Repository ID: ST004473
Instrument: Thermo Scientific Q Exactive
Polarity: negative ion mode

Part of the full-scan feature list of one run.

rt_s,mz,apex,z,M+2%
200,156.065,2.0e5,-,-
200,309.174,4.3e4,-,-
202,105.960,3.8e4,-,-
202,218.082,9.3e4,-,-
202,77.969,3.5e4,-,-
203,156.046,1.4e5,-,-
203,361.065,9.1e4,-,-
203,188.017,5.0e4,-,-
203,143.990,1.8e5,-,-
203,177.075,3.7e4,-,-
204,132.045,1.5e5,-,-
204,131.038,4.0e4,-,-
204,157.077,3.9e4,-,-
205,146.052,6.4e4,-,-
206,129.019,3.5e4,-,-
206,154.015,3.4e4,-,-
206,177.905,3.8e4,-,-
207,95.025,3.8e5,1,-
207,128.045,4.1e4,-,-
208,248.998,5.9e4,-,-
208,72.993,5.3e4,-,-
208,309.280,4.6e4,-,-
208,159.058,3.0e5,-,-
208,145.042,5.8e4,-,-
208,188.952,4.3e4,-,-
209,160.065,1.9e5,-,-
209,169.077,1.1e5,-,-
209,225.140,4.3e4,-,-
209,130.114,3.6e4,-,-
210,176.072,3.0e5,-,-
210,442.333,8.3e4,-,-
210,299.202,4.9e4,-,-
210,134.036,3.6e4,-,-
210,102.064,3.5e4,-,-
211,282.252,2.7e5,-,-
211,211.036,8.7e4,-,-
211,283.418,7.3e4,-,-
211,92.025,5.6e4,-,-
211,300.968,4.5e4,-,-
211,94.951,4.4e4,-,-
211,130.019,4.0e4,-,-
211,295.264,3.7e4,-,-
211,130.059,1.9e5,-,-
211,122.024,4.4e4,-,-
211,388.878,4.4e4,-,-
212,285.271,1.4e5,-,-
212,257.240,1.0e5,-,-
212,186.104,1.6e5,-,-
212,311.296,1.2e5,1,-
212,314.905,8.2e4,-,-
212,120.045,7.2e4,-,-
212,169.041,6.4e4,-,-
212,96.009,4.7e4,-,-
213,164.035,2.9e5,-,-
213,146.061,1.3e5,-,-
213,221.082,7.0e4,-,-
213,176.035,4.3e4,-,-
213,425.364,3.4e4,-,-
214,267.233,1.9e5,1,-
214,447.134,5.7e4,-,-
214,297.280,4.9e4,-,-
214,183.041,4.2e4,-,-
214,297.103,3.6e4,-,-
214,144.101,2.0e5,-,-
214,181.018,9.7e4,-,-
214,414.301,9.1e4,1,-
214,343.285,4.3e4,-,-
215,137.987,6.5e4,-,-
215,150.886,4.7e4,-,-
215,190.051,3.7e4,-,-
215,143.991,1.7e5,-,-
215,255.104,1.4e5,-,-
215,92.051,1.3e5,-,-
215,283.113,7.4e4,-,-
215,94.951,5.1e4,-,-
217,96.960,7.2e4,-,-
217,264.008,1.4e5,-,-
218,200.093,3.4e4,-,-
218,106.041,4.1e5,-,-
219,157.053,1.2e5,-,-
219,279.233,3.4e5,1,-
219,234.981,9.2e4,-,-
219,270.252,7.9e4,-,-
219,311.912,5.0e4,-,-
220,257.240,1.7e5,-,-
220,122.025,4.2e4,-,-
221,183.066,9.6e4,-,-
221,139.076,3.8e4,-,-
221,255.363,1.5e5,-,-
221,314.130,7.5e4,-,-
221,91.030,5.7e4,-,-
222,158.084,4.0e4,-,-
222,158.040,3.3e4,-,-
222,329.153,5.6e4,-,-
222,87.003,4.5e4,-,-
223,312.908,1.8e5,1,-
224,255.102,1.5e5,1,-
224,383.317,4.5e4,-,-
224,117.004,3.4e4,-,-
224,249.052,2.1e5,1,-
225,94.005,1.9e5,-,-
225,315.254,9.0e4,-,-
225,236.105,8.0e4,-,-
225,105.046,5.3e4,-,-
225,90.035,3.3e4,-,-
226,157.998,3.3e5,-,-
226,144.101,5.8e4,-,-
226,95.011,4.1e4,-,-
227,158.124,3.6e5,1,-
227,118.030,1.4e5,-,-
228,239.202,1.3e5,-,-
228,294.179,9.7e4,-,-
228,221.155,7.2e4,-,-
229,336.899,8.2e4,-,-
229,182.988,3.8e4,-,-
230,683.584,5.4e4,-,-
230,655.552,3.9e4,-,-
230,133.077,4.2e4,-,-
231,181.077,9.6e4,-,-
231,165.041,1.7e5,-,-
231,179.035,1.5e5,-,-
231,339.927,6.6e4,-,-
231,149.010,4.4e4,-,-
231,459.327,4.1e4,-,-
231,277.181,4.0e4,-,-
232,239.060,1.6e5,-,-
232,191.108,9.1e4,-,-
232,397.332,5.3e4,-,-
232,357.938,4.8e4,-,-
233,81.046,1.7e5,-,-
233,215.051,3.7e4,-,-
233,225.186,1.7e5,-,-
233,136.016,4.5e4,-,-
233,144.101,4.2e4,-,-
234,369.301,5.9e4,-,-
234,158.956,5.8e4,-,-
234,397.352,4.4e4,-,-
235,134.025,1.3e5,-,-
235,145.087,9.5e4,-,-
235,419.329,3.7e4,-,-
235,282.073,3.7e4,-,-
236,158.125,2.3e5,-,-
237,330.919,2.8e5,1,38
237,258.921,2.2e5,-,-
237,121.944,1.5e5,-,-
237,141.011,8.8e4,-,-
237,276.932,7.8e4,-,-
237,313.079,6.8e4,-,-
237,329.923,6.8e4,-,-
237,160.954,6.3e4,-,-
237,395.389,4.1e4,-,-
237,346.260,3.6e4,-,-
237,187.007,3.5e4,-,-
237,158.124,2.3e5,-,-
237,248.973,1.9e5,-,-
237,396.348,1.8e5,-,-
237,136.048,7.3e4,-,-
237,328.109,6.2e4,-,-
237,381.374,4.6e4,-,-
237,87.003,4.3e4,-,-
237,214.189,3.9e4,-,-
238,223.028,1.3e5,-,-
238,257.925,5.4e4,-,-
238,95.010,3.9e4,-,-
238,259.921,3.7e4,-,-
239,152.002,4.5e4,-,-
239,162.056,3.1e5,1,-
239,98.949,2.9e5,-,-
239,213.186,2.5e5,-,-
239,187.097,1.2e5,-,-
239,115.007,1.1e5,-,-
239,107.050,9.0e4,-,-
239,213.015,8.5e4,-,-
239,255.104,7.6e4,-,-
239,391.289,7.3e4,-,-
239,249.088,6.5e4,-,-
239,276.978,5.9e4,-,-
239,341.270,5.2e4,-,-
239,487.328,3.6e4,-,-
240,214.109,1.6e5,-,-
240,110.976,1.2e5,-,-
240,205.160,9.6e4,-,-
240,203.083,9.6e4,-,-
240,257.240,9.5e4,-,-
240,367.358,9.2e4,1,-
240,100.946,8.6e4,-,-
240,512.268,8.5e4,-,-
240,401.088,7.9e4,-,-
240,143.061,7.8e4,-,-
240,181.992,7.3e4,-,-
240,147.012,6.9e4,-,-
240,141.046,5.6e4,-,-
240,243.054,5.5e4,-,-
240,168.030,5.5e4,-,-
240,337.311,5.0e4,-,-
240,185.028,4.5e4,-,-
240,133.992,4.4e4,-,-
240,321.211,4.3e4,-,-
240,140.986,4.3e4,-,-
240,163.113,4.1e4,-,-
